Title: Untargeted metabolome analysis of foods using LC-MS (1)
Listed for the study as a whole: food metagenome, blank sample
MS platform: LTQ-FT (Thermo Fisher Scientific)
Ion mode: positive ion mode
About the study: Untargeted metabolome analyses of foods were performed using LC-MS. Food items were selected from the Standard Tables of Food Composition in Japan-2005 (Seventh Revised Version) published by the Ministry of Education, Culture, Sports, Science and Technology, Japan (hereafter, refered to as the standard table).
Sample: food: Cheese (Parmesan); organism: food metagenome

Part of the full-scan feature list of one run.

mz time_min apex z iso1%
1069.556 45.35 7.2e6 - -
1069.957 45.35 6.1e6 - -
1069.358 45.35 4.1e6 1 46
1070.158 45.35 3.5e6 - -
891.133 45.35 2.2e6 - -
891.465 45.37 1.2e7 3 84
1069.757 45.37 8.4e6 - -
891.299 45.37 7.3e6 3 173
764.400 45.37 2.4e6 - -
764.256 45.37 2.2e6 - -
764.543 45.37 1.9e6 - -
872.458 45.40 4.7e6 3 82
1047.151 45.40 3.1e6 - -
872.292 45.40 2.8e6 3 208
1046.949 45.43 3.9e6 - -
1046.750 45.43 3.7e6 1 13
1046.549 45.43 2.0e6 1 52
1047.352 45.43 1.8e6 - -
576.352 45.46 3.8e6 2 54
1112.782 45.54 2.7e7 1 3
1112.984 45.54 1.7e7 - -
1112.185 45.54 1.6e7 1 50
1111.986 45.54 4.3e6 - -
1112.581 45.57 3.2e7 1 4
794.704 45.57 9.5e6 1 14
926.822 45.57 8.7e6 - -
795.420 45.57 4.9e6 - -
1389.983 45.57 2.6e6 2 155
695.618 45.57 1.6e6 - -
926.800 45.57 1.6e6 - -
927.150 45.60 5.7e7 3 103
926.986 45.60 3.2e7 3 212
1112.382 45.60 2.7e7 1 13
794.989 45.60 2.0e7 - -
794.846 45.60 1.7e7 1 4
795.133 45.60 1.7e7 - -
795.277 45.60 9.5e6 - -
1390.233 45.60 3.9e6 2 97
463.660 45.60 2.2e6 - -
309.116 45.60 1.8e6 - -
